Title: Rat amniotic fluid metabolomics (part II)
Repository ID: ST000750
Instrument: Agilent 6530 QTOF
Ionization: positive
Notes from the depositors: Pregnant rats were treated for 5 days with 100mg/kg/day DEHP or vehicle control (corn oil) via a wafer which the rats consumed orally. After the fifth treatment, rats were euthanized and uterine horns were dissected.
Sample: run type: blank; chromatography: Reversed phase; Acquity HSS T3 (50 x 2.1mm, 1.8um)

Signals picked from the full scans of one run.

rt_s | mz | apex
500 | 264.085 | 7.7e3
500 | 374.847 | 8.5e3
500 | 352.166 | 7.9e3
500 | 285.136 | 5.5e3
500 | 579.752 | 5.3e3
501 | 568.761 | 1.7e4
501 | 571.769 | 1.6e4
501 | 384.499 | 9.8e3
501 | 284.885 | 8.5e3
501 | 582.760 | 5.7e3
501 | 360.858 | 1.0e4
501 | 392.160 | 4.1e3
504 | 130.065 | 1.1e4
504 | 128.026 | 1.3e4
504 | 198.053 | 7.9e3
504 | 107.513 | 7.5e3
504 | 260.023 | 5.7e3
506 | 318.182 | 6.2e3
508 | 544.195 | 5.7e3
509 | 212.586 | 3.6e3
509 | 162.054 | 3.6e3
509 | 183.067 | 1.9e4
509 | 190.089 | 6.8e3
509 | 191.571 | 4.9e3
509 | 214.068 | 4.5e3
510 | 431.102 | 2.3e4
510 | 203.079 | 1.9e4
510 | 169.576 | 5.5e3
510 | 271.081 | 5.5e3
510 | 387.638 | 4.6e3
510 | 162.053 | 3.9e3
510 | 265.123 | 1.6e4
510 | 885.336 | 1.0e4
510 | 299.165 | 9.6e3
510 | 731.238 | 8.4e3
510 | 741.243 | 7.6e3
510 | 304.123 | 7.2e3
510 | 737.254 | 7.0e3
510 | 297.149 | 6.4e3
510 | 773.232 | 6.1e3
510 | 335.124 | 5.2e3
510 | 904.308 | 5.1e3
510 | 221.133 | 4.1e3
511 | 301.145 | 6.7e3
511 | 347.151 | 5.6e3
511 | 747.210 | 4.3e3
511 | 467.151 | 4.1e3
511 | 429.090 | 4.1e3
511 | 385.104 | 3.9e3
511 | 237.126 | 3.6e3
511 | 235.086 | 3.6e3
511 | 473.116 | 5.2e3
511 | 483.123 | 3.8e3
511 | 778.238 | 3.5e3
512 | 212.084 | 1.6e4
512 | 213.566 | 1.4e4
512 | 427.092 | 1.1e4
512 | 203.580 | 5.6e3
512 | 204.561 | 4.7e3
512 | 777.242 | 4.3e3
512 | 480.214 | 5.4e3
513 | 355.686 | 4.2e3
513 | 304.212 | 1.2e4
514 | 465.196 | 5.3e3
514 | 492.280 | 7.2e3
515 | 318.053 | 2.6e4
515 | 296.072 | 5.5e3
516 | 632.334 | 6.4e3
516 | 347.089 | 4.8e3
516 | 643.325 | 3.7e3
516 | 354.706 | 3.5e3
519 | 184.994 | 3.5e3
519 | 451.216 | 1.6e4
519 | 143.997 | 3.9e3
525 | 432.281 | 2.4e4
525 | 227.106 | 1.5e4
525 | 499.209 | 3.7e3
527 | 527.779 | 9.9e3
527 | 527.528 | 9.4e3
527 | 703.037 | 4.6e3
529 | 531.756 | 1.4e4
535 | 235.087 | 1.9e4
535 | 285.149 | 1.3e4
535 | 205.568 | 8.9e3
535 | 433.118 | 7.4e3
535 | 183.573 | 6.0e3
535 | 226.083 | 5.9e3
535 | 241.158 | 5.9e3
535 | 204.087 | 4.8e3
535 | 371.148 | 1.1e4
537 | 517.750 | 4.9e3
539 | 129.983 | 4.3e3
542 | 456.238 | 5.2e3
546 | 373.122 | 1.8e4
546 | 456.590 | 5.7e3
548 | 411.719 | 1.3e4
550 | 507.237 | 5.2e3
551 | 743.394 | 1.3e4
552 | 372.200 | 8.5e3
552 | 391.174 | 8.1e3
552 | 261.119 | 3.7e3
552 | 643.331 | 8.9e3
553 | 525.550 | 1.6e4
553 | 520.228 | 1.4e4
553 | 394.415 | 8.6e3
553 | 394.666 | 6.9e3
553 | 512.900 | 6.8e3
557 | 509.221 | 4.3e3
559 | 712.402 | 6.6e3
559 | 181.086 | 5.4e3
559 | 366.192 | 4.3e3
560 | 221.079 | 5.7e3
560 | 366.442 | 3.7e3
562 | 495.242 | 1.3e4
563 | 184.992 | 4.4e3
564 | 481.760 | 2.1e4
564 | 489.256 | 6.7e3
564 | 333.825 | 6.5e3
564 | 538.779 | 7.5e3
564 | 538.529 | 6.3e3
567 | 578.546 | 1.4e4
567 | 578.296 | 1.1e4
567 | 276.127 | 3.8e3
567 | 578.795 | 1.1e4
567 | 543.233 | 4.1e3
568 | 459.281 | 2.5e4
568 | 476.307 | 2.0e4
568 | 249.118 | 1.2e4
568 | 463.039 | 3.7e3
569 | 372.160 | 7.7e3
571 | 733.331 | 1.2e4
571 | 501.871 | 6.0e3
572 | 204.106 | 4.1e3
577 | 460.735 | 1.9e4
580 | 873.875 | 5.9e3
582 | 143.997 | 4.6e3
585 | 242.131 | 1.3e4
588 | 498.725 | 7.6e3
591 | 211.131 | 2.1e4
591 | 554.283 | 1.3e4
592 | 471.737 | 4.8e3
592 | 184.992 | 4.4e3
593 | 514.027 | 7.2e3
594 | 513.777 | 6.0e3
595 | 341.055 | 4.6e3
596 | 159.537 | 1.4e4
596 | 139.024 | 1.0e4
596 | 277.038 | 4.8e3
597 | 510.768 | 6.4e3
599 | 651.005 | 7.3e3
599 | 475.326 | 6.7e3
599 | 293.093 | 3.8e3
599 | 241.117 | 8.7e3
601 | 539.268 | 8.6e3
602 | 330.226 | 3.8e3
603 | 185.115 | 2.0e4
603 | 488.320 | 1.3e4
603 | 244.664 | 1.3e4
603 | 412.542 | 9.4e3
603 | 288.205 | 7.2e3
603 | 353.670 | 7.0e3
603 | 313.907 | 4.3e3
603 | 724.342 | 4.1e3
603 | 163.132 | 3.9e3
603 | 625.302 | 2.0e4
603 | 628.311 | 1.7e4
603 | 362.675 | 1.6e4
603 | 422.193 | 1.2e4
603 | 462.733 | 7.2e3
603 | 639.302 | 6.8e3
603 | 636.294 | 6.6e3
603 | 406.200 | 6.5e3
603 | 401.288 | 4.8e3
603 | 632.784 | 4.0e3
604 | 429.854 | 6.3e3
606 | 207.159 | 8.1e3
606 | 503.307 | 1.8e4
606 | 520.334 | 1.2e4
606 | 271.132 | 8.3e3
608 | 205.084 | 5.8e3
610 | 278.211 | 5.9e3
611 | 486.740 | 5.0e3
611 | 486.492 | 3.6e3
612 | 314.810 | 8.3e3
612 | 485.710 | 5.3e3
613 | 463.728 | 1.3e4
613 | 291.112 | 6.4e3
613 | 207.159 | 9.9e3
613 | 123.057 | 4.9e3
613 | 131.106 | 4.4e3
614 | 230.143 | 7.9e3
616 | 474.719 | 1.4e4
616 | 132.102 | 6.0e3
616 | 406.192 | 5.3e3
616 | 498.695 | 3.8e3
616 | 498.194 | 3.6e3
617 | 482.728 | 2.0e4
617 | 490.710 | 1.2e4
617 | 942.467 | 6.8e3
617 | 483.725 | 5.2e3
